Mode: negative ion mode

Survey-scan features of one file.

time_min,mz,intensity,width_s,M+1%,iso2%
8.70,138.869,8.1e0,3,-,-
8.71,197.808,4.0e1,24,-,-
8.71,172.835,3.6e1,7,-,-
8.71,134.986,8.1e0,4,-,-
8.73,114.934,1.5e1,5,-,-
8.74,136.868,1.0e1,3,-,-
8.74,179.839,8.1e0,8,-,-
8.78,122.892,9.1e0,10,-,-
8.79,174.829,1.8e1,6,-,-
8.79,141.867,1.2e1,7,-,-
8.80,164.839,1.6e1,10,-,-
8.82,160.843,3.6e1,44,-,-
8.82,161.856,1.4e1,3,-,-
8.84,197.804,3.7e1,5,-,-
8.84,168.839,2.2e1,5,-,-
8.85,162.838,3.1e1,10,-,-
8.85,127.872,2.7e1,11,-,-
8.85,199.806,2.1e1,11,-,-
8.85,102.950,2.1e1,8,-,-
8.85,159.868,1.3e1,5,-,-
8.85,180.860,8.1e0,3,-,-
8.86,197.810,3.6e1,4,-,-
8.86,117.928,1.9e1,18,-,-
8.86,138.878,8.1e0,4,-,-
8.89,100.930,2.1e1,8,-,-
8.91,161.866,1.4e1,7,-,-
8.91,173.874,8.4e0,7,-,-
8.92,127.870,2.0e1,9,-,-
8.92,502.079,1.2e1,5,-,-
8.92,673.971,8.8e0,5,-,-
8.94,510.032,6.1e1,7,-,-
8.94,520.064,4.8e1,7,-,-
8.95,512.031,4.7e1,9,-,-
8.95,647.010,2.4e1,4,-,-
8.95,183.013,1.0e1,4,-,-
8.96,168.835,3.0e1,10,-,-
8.96,636.992,1.2e1,6,-,-
8.96,168.839,3.3e1,10,-,-
8.97,197.809,1.7e1,3,-,-
8.98,170.833,4.9e1,14,-,-
8.98,102.945,2.0e1,4,-,-
8.98,683.999,8.1e0,4,-,-
8.99,618.053,8.1e0,4,-,-
9.00,195.808,2.1e1,6,-,-
9.01,172.829,3.5e1,6,-,-
9.01,162.837,2.0e1,8,-,-
9.01,146.935,1.1e1,3,-,-
9.02,136.873,1.4e1,4,-,-
9.02,114.936,8.2e0,6,-,-
9.04,647.000,2.5e1,6,-,-
9.04,141.871,1.1e1,5,-,-
9.05,100.934,2.0e1,9,-,-
9.05,199.804,1.9e1,3,-,-
9.05,221.148,1.8e1,3,-,-
9.06,532.083,1.8e1,5,-,-
9.07,236.104,4.3e1,5,-,-
9.07,127.867,1.9e1,3,-,-
9.07,161.861,1.6e1,3,-,-
9.07,180.862,1.4e1,4,-,-
9.07,159.872,1.1e1,6,-,-
9.07,824.256,1.6e1,4,-,-
9.07,585.003,1.1e1,4,-,-
9.08,528.094,2.5e1,11,-,-
9.08,824.245,1.2e1,4,-,-
9.09,871.229,1.0e1,3,-,-
9.10,647.017,2.3e1,6,-,-
9.10,631.022,9.1e0,5,-,-
9.11,502.080,1.2e1,5,-,-
9.12,137.008,4.3e1,31,-,-
9.12,174.830,2.0e1,8,-,-
9.12,112.984,9.1e0,9,-,-
9.14,195.816,1.7e1,5,-,-
9.14,556.008,1.5e1,3,-,-
9.15,127.871,2.0e1,5,-,-
9.16,636.981,1.1e1,2,-,-
9.17,168.839,3.4e1,6,-,-
9.17,183.015,8.1e0,4,-,-
9.18,146.938,1.3e1,7,-,-
9.18,145.928,1.2e1,7,-,-
9.18,447.132,8.1e0,8,-,-
9.18,197.809,2.9e1,4,-,-
9.18,528.088,1.6e1,8,-,-
9.19,520.049,3.7e1,3,-,-
9.19,160.843,3.2e1,19,-,-
9.20,221.157,2.8e1,10,-,-
9.21,162.837,2.7e1,8,-,-
9.22,195.811,2.8e1,5,-,-
9.22,117.928,2.0e1,10,-,-
9.23,102.944,1.7e1,6,-,-
9.23,172.832,4.4e1,21,-,-
9.23,168.835,3.1e1,6,-,-
9.23,520.062,2.9e1,3,-,-
9.23,103.924,1.3e1,3,-,-
9.23,178.976,9.1e0,7,-,-
9.25,174.824,2.4e1,5,-,-
9.25,163.868,1.2e1,9,-,-
9.26,134.983,9.1e0,9,-,-
9.26,207.833,8.1e0,5,-,-
9.27,237.115,9.7e0,6,-,-
9.28,170.833,5.1e1,41,-,-
9.28,236.101,3.9e1,17,-,-
9.28,197.806,3.3e1,6,-,-
9.28,183.016,1.6e1,5,-,-
9.29,115.919,3.4e1,27,-,-
9.29,141.868,8.1e0,4,-,-
9.29,125.871,3.1e1,4,-,-
9.29,510.033,2.6e1,2,-,-
9.29,176.830,1.2e1,7,-,-
9.30,531.090,5.1e1,7,-,-
9.30,103.920,1.3e1,4,-,-
9.30,136.867,1.1e1,6,-,-
9.31,195.813,2.3e1,5,-,-
9.31,100.934,2.1e1,13,-,-
9.31,870.235,8.1e0,5,-,-
9.33,102.949,2.0e1,9,-,-
9.33,161.865,1.8e1,9,-,-
9.33,532.094,1.5e1,3,-,-
9.34,134.890,2.1e1,9,-,-
9.34,512.025,1.7e1,5,-,-
9.35,117.928,1.5e1,5,-,-
9.36,501.134,1.5e1,4,-,-
9.37,114.934,1.1e1,6,-,-
9.37,178.971,9.1e0,2,-,-
9.40,368.977,2.8e1,6,-,-
9.40,127.872,2.6e1,9,12,-
9.40,143.866,1.3e1,8,-,-
9.41,176.832,8.9e0,4,-,-
9.42,172.831,4.3e1,9,-,-
9.43,117.930,2.8e1,10,-,-
9.43,157.861,8.1e0,3,-,-
9.44,118.990,9.1e0,7,-,-
9.45,125.874,3.9e1,32,-,-
9.46,141.865,1.4e1,9,-,-
9.47,197.809,5.4e1,11,-,-
9.47,164.840,1.9e1,3,-,-
9.47,293.172,1.8e1,7,-,-
9.47,122.895,1.5e1,4,-,-
9.47,114.927,9.1e0,4,-,-
9.48,136.875,1.5e1,6,-,-
9.48,176.828,8.4e0,5,-,-
9.49,115.917,3.5e1,6,-,-
9.49,201.799,1.2e1,4,-,-
9.49,206.968,9.1e0,4,-,-
9.51,127.870,2.9e1,15,-,-
9.56,160.843,6.1e1,13,-,-
9.57,135.899,9.0e0,5,-,-
9.58,178.976,8.7e0,7,-,-
9.59,100.930,1.8e1,5,-,-
9.59,103.918,1.3e1,6,-,-
9.60,146.939,1.2e1,4,-,-
9.60,201.802,9.1e0,7,-,-
9.61,161.863,1.8e1,8,-,-
9.61,199.805,3.9e1,10,-,-
9.61,137.008,3.7e1,41,-,-
9.61,102.946,2.1e1,8,-,-
9.62,195.812,5.5e1,17,-,-
9.62,177.842,9.1e0,5,-,-
9.64,197.808,6.1e1,18,-,-
9.65,136.869,1.1e1,3,-,-
9.65,316.725,1.0e1,6,-,-
9.65,123.901,9.1e0,11,-,-
9.67,180.862,1.0e1,9,-,-
9.67,118.993,1.0e1,8,-,-
9.67,207.834,8.1e0,5,-,-
9.67,157.861,9.1e0,3,-,-
9.68,164.841,1.6e1,4,-,-
9.70,134.895,2.1e1,6,-,-
9.72,127.867,2.5e1,4,-,-
9.72,162.982,9.8e0,3,-,-
9.72,161.854,9.7e0,3,-,-
9.74,103.922,1.0e1,7,-,-
9.75,127.874,2.9e1,5,-,-
9.76,100.929,1.6e1,7,-,-
9.78,112.985,8.1e0,4,-,-
9.78,172.831,4.5e1,17,-,-
9.79,174.826,2.2e1,8,-,-
9.80,368.971,2.4e1,4,-,-
9.81,164.832,2.1e1,5,-,-
9.81,159.866,1.2e1,5,-,-
9.81,134.984,9.5e0,4,-,-
9.82,141.869,1.3e1,4,-,-
9.82,183.014,1.0e1,5,-,-
9.84,117.930,2.4e1,8,-,-
9.84,102.948,2.2e1,22,-,-
9.85,146.936,1.3e1,6,-,-
9.85,129.873,8.1e0,6,-,-
9.86,145.930,1.0e1,8,-,-
9.86,176.830,9.1e0,6,-,-
9.86,207.845,9.1e0,5,-,-
9.87,141.865,1.6e1,5,-,-
9.88,134.893,2.1e1,5,-,-
9.89,103.922,1.2e1,8,-,-
9.89,162.985,1.0e1,7,-,-
9.90,125.874,4.8e1,27,-,-
9.92,163.867,1.1e1,5,-,-
9.93,117.926,2.5e1,4,-,-
9.93,164.838,1.7e1,5,-,-
9.93,183.015,1.5e1,2,-,-
9.94,115.920,3.8e1,46,-,-
9.94,159.866,1.1e1,7,-,-
